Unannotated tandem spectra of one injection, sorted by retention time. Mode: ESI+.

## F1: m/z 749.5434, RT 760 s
283.273 | 49
419.264 | 205
703.539 | 836
704.541 | 574
705.550 | 70
725.516 | 97
725.840 | 77
726.179 | 86
726.503 | 68
745.597 | 55
746.530 | 999
747.032 | 869
747.535 | 701
748.037 | 147
749.542 | 189

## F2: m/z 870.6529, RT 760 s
115.112 | 302
173.157 | 823
185.134 | 140
868.706 | 999

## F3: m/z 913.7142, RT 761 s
283.267 | 10
913.714 | 999

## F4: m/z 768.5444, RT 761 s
283.267 | 38
311.304 | 33
332.717 | 28
703.546 | 46
764.868 | 42
765.514 | 35
768.542 | 999

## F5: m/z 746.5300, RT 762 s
283.278 | 22
311.293 | 40
419.259 | 28
686.817 | 30
703.541 | 369
704.542 | 144
710.818 | 31
711.146 | 23
725.512 | 46
725.835 | 39
743.593 | 315
744.163 | 46
744.511 | 52
744.597 | 102
744.846 | 56
746.531 | 999

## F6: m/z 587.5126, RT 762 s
585.411 | 247
587.515 | 999

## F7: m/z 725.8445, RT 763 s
311.300 | 12
722.527 | 22
723.532 | 20
723.594 | 102
725.845 | 999

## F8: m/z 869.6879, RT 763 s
115.115 | 6
173.155 | 11
185.136 | 8
243.180 | 6
283.271 | 5
866.625 | 6
867.268 | 6
867.599 | 5
869.689 | 999

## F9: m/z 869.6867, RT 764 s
283.266 | 5
869.686 | 999

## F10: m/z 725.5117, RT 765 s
175.136 | 9
311.302 | 12
685.446 | 15
686.450 | 11
722.501 | 16
722.644 | 8
723.470 | 16
723.589 | 59
725.512 | 999

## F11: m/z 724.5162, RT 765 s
283.272 | 34
311.301 | 41
587.509 | 13
653.561 | 14
685.450 | 17
720.507 | 13
720.832 | 13
721.160 | 15
721.505 | 39
721.615 | 19
722.254 | 16
723.001 | 16
724.516 | 999

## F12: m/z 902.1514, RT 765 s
873.139 | 32
902.152 | 999

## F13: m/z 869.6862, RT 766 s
284.271 | 6
869.686 | 999

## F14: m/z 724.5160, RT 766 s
283.267 | 33
284.274 | 23
311.299 | 26
312.302 | 14
653.561 | 56
654.564 | 30
685.446 | 16
721.509 | 35
722.526 | 27
724.515 | 999

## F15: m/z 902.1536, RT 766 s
173.155 | 13
283.267 | 14
873.128 | 15
900.619 | 19
902.151 | 999

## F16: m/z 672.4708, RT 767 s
669.335 | 21
669.420 | 20
669.493 | 24
670.467 | 20
672.471 | 999

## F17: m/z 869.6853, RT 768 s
869.685 | 999

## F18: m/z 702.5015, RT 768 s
283.269 | 17
311.300 | 37
341.296 | 14
699.497 | 18
699.569 | 103
700.475 | 11
700.568 | 78
700.814 | 22
702.502 | 999

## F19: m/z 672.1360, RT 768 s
73.067 | 16
131.109 | 20
164.115 | 18
283.270 | 16
669.432 | 29
669.521 | 26
670.448 | 15
670.507 | 14
672.138 | 999

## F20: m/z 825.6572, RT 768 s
822.098 | 11
822.284 | 6
822.589 | 14
822.907 | 6
823.566 | 5
825.657 | 999

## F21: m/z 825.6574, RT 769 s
824.678 | 7
825.657 | 999

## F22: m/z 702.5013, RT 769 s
283.270 | 33
311.301 | 28
312.310 | 5
341.293 | 11
416.315 | 6
417.321 | 5
699.566 | 34
700.010 | 6
700.490 | 12
700.562 | 31
700.667 | 5
700.729 | 5
700.819 | 8
702.501 | 999

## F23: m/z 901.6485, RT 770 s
115.114 | 7
897.702 | 8
898.716 | 11
901.647 | 999

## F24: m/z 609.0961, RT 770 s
327.232 | 226
328.240 | 52
606.532 | 28
607.326 | 19
607.387 | 27
609.096 | 999

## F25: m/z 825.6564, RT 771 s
825.656 | 999

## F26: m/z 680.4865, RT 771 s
283.267 | 28
284.277 | 5
311.302 | 11
312.310 | 5
609.488 | 6
676.803 | 6
677.479 | 34
677.791 | 5
678.203 | 6
678.464 | 17
680.486 | 999

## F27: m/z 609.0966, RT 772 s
327.233 | 137
328.237 | 19
605.418 | 17
606.427 | 30
606.539 | 21
607.376 | 25
607.448 | 19
609.095 | 999

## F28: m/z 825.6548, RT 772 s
825.655 | 999

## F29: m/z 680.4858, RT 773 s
283.267 | 23
284.272 | 7
311.297 | 23
312.305 | 5
677.478 | 16
678.462 | 9
680.486 | 999

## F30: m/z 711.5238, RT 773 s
209.079 | 42
487.326 | 48
643.470 | 54
643.535 | 999
644.539 | 558
645.551 | 108
646.540 | 46
680.485 | 515
680.983 | 360
681.486 | 123
681.990 | 51
708.483 | 113
709.006 | 73
709.474 | 52
709.513 | 70
709.578 | 55
709.814 | 65

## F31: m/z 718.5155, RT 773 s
117.094 | 494
186.123 | 135
291.220 | 204
409.279 | 135
603.424 | 149
604.424 | 140
653.556 | 301
670.470 | 147
680.485 | 168
680.985 | 572
681.493 | 903
714.983 | 144
715.504 | 999
716.005 | 487
716.515 | 769
717.001 | 211
718.524 | 174

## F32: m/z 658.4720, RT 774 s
283.267 | 25
311.294 | 6
647.777 | 5
656.455 | 7
658.472 | 999

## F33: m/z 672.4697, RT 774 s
131.107 | 15
271.113 | 7
283.270 | 20
311.306 | 12
327.225 | 8
604.567 | 7
667.274 | 7
669.497 | 7
669.555 | 9
670.430 | 9
670.475 | 13
672.469 | 999

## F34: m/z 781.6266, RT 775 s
643.533 | 17
644.536 | 9
680.494 | 6
726.179 | 5
779.174 | 7
779.533 | 6
781.627 | 999

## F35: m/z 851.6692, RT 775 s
680.489 | 10
702.509 | 9
848.595 | 16
849.086 | 12
850.115 | 12
851.669 | 999

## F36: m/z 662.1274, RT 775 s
658.471 | 406
658.973 | 999
659.476 | 539
659.977 | 136
660.479 | 83
662.126 | 135

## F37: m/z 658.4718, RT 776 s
283.268 | 11
311.301 | 14
658.471 | 999

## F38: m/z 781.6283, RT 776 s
781.627 | 999

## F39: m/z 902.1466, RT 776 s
115.113 | 7
173.155 | 9
902.147 | 999

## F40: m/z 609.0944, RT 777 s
283.258 | 8
287.201 | 7
487.335 | 6
569.446 | 7
605.444 | 6
605.538 | 9
606.436 | 15
607.384 | 9
607.433 | 6
607.522 | 6
609.094 | 999

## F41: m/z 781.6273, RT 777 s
781.627 | 999

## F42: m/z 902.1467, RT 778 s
173.156 | 11
900.636 | 6
902.146 | 999

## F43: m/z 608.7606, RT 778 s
327.234 | 8
605.428 | 17
606.442 | 7
606.536 | 5
606.752 | 7
608.760 | 999

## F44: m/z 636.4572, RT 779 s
283.267 | 10
287.198 | 7
311.303 | 12
569.452 | 13
633.460 | 9
633.514 | 7
634.471 | 8
636.457 | 999

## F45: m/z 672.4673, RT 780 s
189.150 | 8
212.111 | 7
283.268 | 23
311.297 | 21
604.575 | 21
605.566 | 7
636.457 | 61
636.957 | 57
637.459 | 9
637.958 | 9
669.435 | 10
669.488 | 7
670.519 | 8
672.467 | 999

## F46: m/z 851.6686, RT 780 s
311.290 | 11
636.454 | 9
636.954 | 8
658.969 | 12
849.081 | 10
849.515 | 10
849.622 | 11
850.083 | 10
851.668 | 999

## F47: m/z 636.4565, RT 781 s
283.265 | 10
311.299 | 9
569.459 | 5
633.440 | 7
636.456 | 999

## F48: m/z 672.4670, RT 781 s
283.266 | 17
311.299 | 16
604.572 | 27
636.456 | 101
636.953 | 67
637.459 | 42
637.954 | 15
669.331 | 13
669.424 | 17
669.490 | 13
669.981 | 10
670.420 | 15
670.541 | 9
672.467 | 999

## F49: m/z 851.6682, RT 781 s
636.459 | 9
636.944 | 7
658.965 | 9
847.593 | 8
848.612 | 8
849.564 | 10
849.653 | 17
850.083 | 8
851.667 | 999

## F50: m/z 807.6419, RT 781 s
283.269 | 6
636.443 | 5
636.951 | 10
643.530 | 13
658.967 | 6
803.565 | 6
803.632 | 5
803.882 | 13
804.218 | 13
804.554 | 15
805.060 | 10
805.550 | 11
805.628 | 10
806.072 | 6
806.125 | 7
807.641 | 999

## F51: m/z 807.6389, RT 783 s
636.448 | 7
637.460 | 5
643.538 | 7
658.461 | 5
803.886 | 15
804.211 | 6
804.556 | 15
805.059 | 9
805.587 | 10
806.069 | 5
807.640 | 999

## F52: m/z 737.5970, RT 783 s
117.091 | 7
137.056 | 7
175.131 | 14
479.325 | 8
569.454 | 11
636.455 | 37
636.959 | 18
637.458 | 17
658.970 | 16
734.828 | 20
735.011 | 7
735.096 | 8
735.175 | 13
735.489 | 19
735.520 | 16
735.582 | 12
735.987 | 11
737.596 | 999

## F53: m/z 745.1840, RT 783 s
614.447 | 18
620.448 | 24
636.453 | 34
636.958 | 17
637.453 | 19
658.467 | 15
687.567 | 13
720.500 | 24
725.505 | 47
725.833 | 53
725.996 | 13
726.170 | 49
741.465 | 13
741.604 | 11
742.518 | 46
743.025 | 31
743.533 | 30
745.182 | 999

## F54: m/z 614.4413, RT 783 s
195.098 | 10
217.107 | 15
227.202 | 14
237.110 | 10
283.268 | 16
311.153 | 10
311.300 | 23
312.299 | 8
479.336 | 18
611.302 | 10
611.334 | 16
611.408 | 10
612.428 | 11
614.441 | 999

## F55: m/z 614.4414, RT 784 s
283.265 | 19
311.295 | 9
479.327 | 13
480.329 | 10
611.347 | 7
612.340 | 7
614.441 | 999

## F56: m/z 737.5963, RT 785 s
636.457 | 5
636.951 | 5
735.491 | 12
737.596 | 999

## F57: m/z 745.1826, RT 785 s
602.556 | 11
620.437 | 19
636.461 | 20
636.953 | 13
658.467 | 26
658.969 | 12
720.486 | 10
725.499 | 27
725.757 | 11
725.831 | 43
726.169 | 28
741.617 | 23
742.532 | 51
743.031 | 26
743.422 | 11
743.524 | 23
743.578 | 21
745.183 | 999

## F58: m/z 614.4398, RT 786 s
283.264 | 10
311.296 | 12
479.327 | 14
614.439 | 999

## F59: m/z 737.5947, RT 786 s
736.489 | 6
737.595 | 999

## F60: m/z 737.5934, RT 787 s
737.593 | 999

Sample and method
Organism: Homo sapiens
Mass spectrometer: maXis
Study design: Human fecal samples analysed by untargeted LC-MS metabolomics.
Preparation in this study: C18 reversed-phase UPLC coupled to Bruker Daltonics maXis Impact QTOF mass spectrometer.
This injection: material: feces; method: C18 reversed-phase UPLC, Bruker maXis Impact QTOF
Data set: ONR - Human- QTOF
Repository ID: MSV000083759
